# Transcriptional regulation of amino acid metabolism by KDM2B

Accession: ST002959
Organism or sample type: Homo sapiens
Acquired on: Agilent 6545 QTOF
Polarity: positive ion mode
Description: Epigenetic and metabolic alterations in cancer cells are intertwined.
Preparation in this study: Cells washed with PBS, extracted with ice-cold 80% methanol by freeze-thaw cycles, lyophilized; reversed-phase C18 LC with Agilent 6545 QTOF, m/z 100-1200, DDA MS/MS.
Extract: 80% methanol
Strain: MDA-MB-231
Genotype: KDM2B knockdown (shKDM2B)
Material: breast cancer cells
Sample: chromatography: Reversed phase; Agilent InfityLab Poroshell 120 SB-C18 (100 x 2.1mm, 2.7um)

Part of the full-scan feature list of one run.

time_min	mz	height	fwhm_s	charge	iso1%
17.06	590.5576	1.9e5	9	-	-
17.07	130.0496	4.3e5	3	-	-
17.07	530.3380	2.2e5	31	-	-
17.07	201.0059	1.9e5	15	-	-
17.07	423.4021	1.7e5	8	-	-
17.07	407.2778	1.7e5	3	-	-
17.08	318.2990	8.7e5	15	-	-
17.08	630.4784	3.9e5	6	-	-
17.08	153.1384	3.0e5	19	-	-
17.09	492.3232	1.2e6	10	1	33
17.09	517.4612	5.0e5	81	-	-
17.09	442.3008	2.1e5	23	-	-
17.09	506.4204	1.9e5	4	-	-
17.09	83.0608	1.9e5	7	-	-
17.09	482.4366	1.8e5	4	-	-
17.09	200.1641	1.8e5	6	-	-
17.10	869.6929	3.1e5	10	-	-
17.10	674.5040	2.8e5	3	-	-
17.10	326.3048	2.2e5	8	-	-
17.10	160.9528	2.1e5	32	-	-
17.11	529.4703	5.0e5	5	-	-
17.12	295.2739	8.9e5	18	1	27
17.12	425.3797	4.6e5	48	-	-
17.12	590.4255	3.4e5	7	-	-
17.12	91.0392	3.1e5	21	-	-
17.12	512.4737	2.7e5	26	-	-
17.12	358.3300	2.2e5	6	-	-
17.14	485.2890	6.8e5	3	1	38
17.14	200.2003	2.1e5	12	-	-
17.14	433.4423	2.0e5	10	-	-
17.15	530.3468	6.2e5	3	-	-
17.15	634.4500	3.1e5	6	-	-
17.15	262.9154	1.8e5	16	-	-
17.16	373.3652	5.0e5	10	-	-
17.16	331.3020	4.3e5	29	-	-
17.16	678.4770	3.2e5	5	-	-
17.16	320.2785	2.7e5	4	-	-
17.16	519.4247	2.4e5	11	-	-
17.16	468.3508	2.0e5	3	-	-
17.17	129.9795	3.9e5	8	-	-
17.17	303.2524	3.2e5	5	-	-
17.18	379.2375	1.5e6	4	-	-
17.18	86.0968	6.7e5	7	-	-
17.18	250.0858	5.3e5	3	-	-
17.18	360.3614	2.9e5	20	-	-
17.18	312.9141	1.8e5	8	-	-
17.18	318.1904	1.7e5	8	-	-
17.19	590.5582	2.2e5	8	-	-
17.19	97.7307	2.1e5	5	-	-
17.19	602.5356	2.0e5	5	-	-
17.19	133.9598	1.9e5	25	-	-
17.20	373.3768	6.2e5	21	-	-
17.20	245.1934	2.0e5	9	-	-
17.20	403.3777	1.9e5	5	-	-
17.20	336.3100	1.8e5	9	-	-
17.22	186.0038	2.2e5	14	-	-
17.23	529.4658	5.8e5	18	-	-
17.23	388.3671	2.3e5	10	-	-
17.23	143.9586	1.8e5	51	-	-
17.24	139.1226	2.7e5	29	-	-
17.24	557.4730	2.6e5	6	-	-
17.24	574.5374	2.2e5	9	-	-
17.24	438.2641	2.2e5	12	-	-
17.24	310.2008	1.9e5	9	-	-
17.25	415.4136	2.6e5	13	-	-
17.25	183.1012	2.3e5	4	-	-
17.26	367.1315	5.8e5	5	-	-
17.26	448.3480	5.3e5	35	-	-
17.26	381.3829	4.3e5	3	-	-
17.26	174.9877	3.7e5	38	-	-
17.26	482.3678	2.4e5	12	-	-
17.26	321.2398	1.7e5	4	-	-
17.27	738.5479	3.1e5	21	-	-
17.27	269.2580	2.7e5	4	-	-
17.27	386.3889	2.3e5	10	-	-
17.27	200.1640	1.9e5	5	-	-
17.29	395.4014	9.8e5	21	-	-
17.29	195.1010	1.8e5	3	-	-
17.29	450.3575	1.7e5	4	-	-
17.30	424.3632	8.1e5	8	-	-
17.30	91.0566	3.9e5	12	-	-
17.30	938.8514	3.1e5	22	-	-
17.30	519.4235	2.7e5	3	-	-
17.30	669.5334	2.2e5	12	-	-
17.30	628.4654	2.0e5	14	-	-
17.30	364.2763	1.8e5	23	-	-
17.31	600.4671	1.1e6	8	1	33
17.31	496.3386	1.1e6	5	1	24
17.31	764.5733	7.4e5	23	1	56
17.31	181.0491	6.9e5	5	-	-
17.31	281.2467	4.6e5	14	-	-
17.31	503.1489	3.9e5	5	-	-
17.31	823.8097	2.5e5	13	-	-
17.31	124.0466	2.2e5	13	-	-
17.32	644.4915	1.2e6	9	-	-
17.32	468.3887	9.4e5	10	1	34
17.32	425.4183	5.7e5	15	-	-
17.32	685.4341	2.9e5	10	-	-
17.32	334.1849	1.8e5	7	-	-
17.33	1089.8790	1.0e6	11	1	68
17.33	688.5191	7.9e5	8	-	-
17.33	750.5565	6.1e5	21	1	51
17.33	732.5458	5.1e5	8	1	55
17.33	290.2680	4.3e5	5	-	-
17.33	474.4681	4.0e5	9	-	-
17.33	722.5251	2.7e5	11	-	-
17.33	459.4593	2.2e5	6	-	-
17.33	384.3458	2.1e5	16	-	-
17.33	1076.8641	1.9e5	5	-	-
17.33	355.3678	1.8e5	5	-	-
17.33	300.2605	1.7e5	6	-	-
17.33	246.2418	1.7e5	5	-	-
17.34	737.5444	1.1e6	26	-	-
17.34	556.4396	1.0e6	10	1	42
17.34	512.4156	8.8e5	8	-	-
17.34	399.4019	6.2e5	111	-	-
17.34	458.4373	4.6e5	55	-	-
17.34	272.2574	3.8e5	5	-	-
17.34	604.5498	2.1e5	7	-	-
17.34	569.4170	2.0e5	6	-	-
17.35	529.4694	7.3e5	7	-	-
17.35	639.1632	2.8e5	18	-	-
17.35	227.2111	2.3e5	62	-	-
17.35	485.4558	1.8e5	8	-	-
17.35	83.0859	1.7e5	8	-	-
17.37	111.0804	1.8e5	30	-	-
17.38	292.2836	4.1e5	3	-	-
17.38	275.2570	3.6e5	3	-	-
17.38	474.4491	3.0e5	7	-	-
17.38	194.1171	2.6e5	29	-	-
17.38	245.1934	2.0e5	10	-	-
17.38	490.4439	1.7e5	7	-	-
17.39	446.4165	1.4e6	4	-	-
17.39	385.3846	8.2e5	45	-	-
17.39	509.5048	7.9e5	17	1	30
17.39	242.2469	7.1e5	3	-	-
17.39	373.3768	7.0e5	7	-	-
17.39	109.0316	6.8e5	108	-	-
17.39	255.2314	5.2e5	5	-	-
17.39	129.9795	4.1e5	10	-	-
17.39	645.4949	4.0e5	4	-	-
17.39	523.4385	3.2e5	16	-	-
17.39	343.3020	1.9e5	3	-	-
17.39	374.3689	1.9e5	4	-	-
17.39	398.3613	1.8e5	3	-	-
17.40	136.9891	9.0e5	13	-	-
17.40	121.0678	7.2e5	10	-	-
17.40	828.8292	7.0e5	21	-	-
17.40	689.5221	3.6e5	8	-	-
17.40	776.5705	2.8e5	6	-	-
17.40	530.3376	2.6e5	12	-	-
17.40	131.9611	2.3e5	50	-	-
17.40	982.7945	2.0e5	8	-	-
17.40	237.2208	1.8e5	5	-	-
17.40	131.0884	1.7e5	12	-	-
17.41	299.2573	1.2e6	6	-	-
17.41	129.0908	1.9e5	4	-	-
17.42	433.4420	2.4e5	12	-	-
17.42	194.1534	2.2e5	8	-	-
17.42	349.2580	2.2e5	11	-	-
17.43	269.2469	3.3e5	6	-	-
17.45	381.3828	5.2e5	7	-	-
17.45	906.5706	3.1e5	3	-	-
17.45	493.4063	3.0e5	15	-	-
17.45	286.2734	2.7e5	3	-	-
17.45	480.3074	2.6e5	3	-	-
17.45	85.1002	2.2e5	13	-	-
17.46	424.3632	5.1e5	5	-	-
17.46	722.5248	2.2e5	5	-	-
17.46	200.1639	1.9e5	8	-	-
17.46	232.1806	1.7e5	10	-	-
17.46	151.1225	1.7e5	4	-	-
17.47	388.3414	3.7e5	5	-	-
17.47	169.0855	2.9e5	8	-	-
17.48	554.1742	3.9e5	3	-	-
17.48	468.3888	3.6e5	3	-	-
17.48	130.0496	3.0e5	4	-	-
17.48	506.4205	2.3e5	3	-	-
17.48	1075.8586	2.3e5	17	-	-
17.48	125.0439	2.1e5	5	-	-
17.48	565.5059	1.8e5	6	-	-
17.48	133.9589	1.7e5	3	-	-
17.50	297.2415	2.9e5	23	-	-
17.50	520.4215	2.4e5	7	-	-
17.50	194.1171	2.3e5	6	-	-
17.51	526.4888	9.7e5	27	-	-
17.51	415.4133	3.9e5	27	-	-
17.51	139.1226	2.8e5	9	-	-
17.51	131.9610	2.1e5	3	-	-
17.51	479.3917	1.9e5	14	-	-
17.51	500.4658	1.9e5	6	-	-
17.51	197.1640	1.7e5	5	-	-
17.51	83.0608	1.7e5	10	-	-
17.53	522.3540	1.3e6	3	1	32
17.53	441.2975	7.3e5	21	1	37
17.53	515.4473	5.7e5	21	-	-
17.53	280.2629	4.5e5	3	-	-
17.53	615.4124	3.2e5	14	-	-
17.53	135.0320	2.4e5	7	-	-
17.53	143.9585	1.7e5	8	-	-
